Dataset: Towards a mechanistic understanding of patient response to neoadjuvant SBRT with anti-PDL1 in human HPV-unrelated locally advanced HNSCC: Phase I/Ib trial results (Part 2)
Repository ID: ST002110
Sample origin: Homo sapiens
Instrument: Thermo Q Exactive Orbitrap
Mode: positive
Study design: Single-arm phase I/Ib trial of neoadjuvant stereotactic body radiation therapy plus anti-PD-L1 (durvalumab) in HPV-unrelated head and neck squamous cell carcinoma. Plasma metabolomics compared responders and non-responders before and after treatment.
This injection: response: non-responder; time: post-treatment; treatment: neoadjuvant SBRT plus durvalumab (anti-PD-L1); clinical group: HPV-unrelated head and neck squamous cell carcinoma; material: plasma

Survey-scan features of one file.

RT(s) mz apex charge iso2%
232 199.029 8.4e5 - -
232 183.020 5.0e5 - -
232 172.975 4.9e5 - -
232 219.976 4.4e5 - -
233 218.978 9.8e5 1 -
233 141.993 7.2e5 - -
233 200.012 6.5e5 - -
233 91.504 1.2e6 - -
233 88.509 8.5e5 - -
234 117.028 5.7e5 - -
234 177.951 5.1e5 - -
234 200.018 3.8e5 - -
234 282.910 3.2e6 - -
234 130.533 3.2e6 - -
234 90.507 2.7e6 - -
234 199.975 7.7e5 - -
234 160.984 4.8e5 - -
234 284.910 4.1e5 - -
234 201.975 4.1e5 - -
235 97.969 9.7e5 - -
235 77.999 9.0e5 - -
235 117.028 7.2e5 - -
235 283.910 3.9e5 - -
236 180.022 1.7e6 - -
236 96.960 4.1e5 - -
236 110.519 1.9e6 - -
236 77.999 1.3e6 - -
236 84.057 6.2e5 - -
236 137.000 6.0e5 - -
236 100.513 4.7e5 - -
236 157.994 3.7e5 - -
236 110.020 1.8e8 - -
236 110.521 1.5e7 - -
236 109.022 1.2e7 - -
236 88.509 1.6e6 - -
236 68.993 1.6e6 - -
236 111.968 9.8e5 - -
237 89.008 6.8e5 - -
238 172.956 2.1e7 - -
238 196.016 1.8e7 1 -
238 213.982 1.4e7 1 25
238 138.995 1.1e7 1 5
238 174.953 6.0e6 - -
238 224.011 5.4e6 1 -
238 155.993 5.3e6 - -
238 144.982 3.9e6 - -
238 180.990 2.8e6 - -
238 155.990 2.3e6 - -
238 146.980 1.7e6 - -
238 170.961 1.2e6 - -
238 318.886 1.2e6 1 -
238 194.021 1.1e6 1 -
238 131.929 1.0e6 - -
238 109.524 1.0e6 - -
238 211.987 8.4e5 1 -
238 179.014 7.5e5 - -
238 155.987 7.5e5 - -
238 157.006 5.2e5 - -
238 72.937 5.0e5 - -
238 308.857 4.8e5 - -
238 195.020 4.4e5 - -
238 212.986 4.4e5 - -
238 173.956 4.2e5 - -
238 183.985 4.2e5 - -
238 114.967 4.1e5 - -
238 127.967 4.1e5 - -
238 175.492 3.7e5 - -
238 153.998 3.5e5 - -
239 154.990 1.3e8 - -
239 98.512 5.0e7 1 -
239 182.985 4.9e7 - -
239 89.507 3.0e7 - -
239 113.963 2.2e7 1 -
239 110.521 1.5e7 - -
239 152.995 8.7e6 - -
239 137.987 5.7e6 - -
239 141.959 5.7e6 1 -
239 167.998 5.1e6 - -
239 97.514 3.2e6 - -
239 99.014 2.8e6 - -
239 153.993 2.7e6 - -
239 90.008 1.7e6 - -
239 328.915 1.7e6 - -
239 97.969 1.3e6 - -
239 111.968 1.2e6 - -
239 116.524 1.1e6 1 -
239 99.012 8.3e5 - -
239 117.028 6.9e5 - -
239 173.960 6.9e5 - -
239 287.888 6.9e5 - -
239 200.995 6.3e5 - -
239 96.960 5.3e5 - -
239 117.959 5.2e5 - -
239 90.007 5.0e5 - -
239 171.959 4.9e5 - -
239 486.960 4.7e5 - -
239 320.883 4.1e5 - -
239 111.984 1.7e6 - -
239 99.010 5.1e5 - -
239 84.057 4.7e5 - -
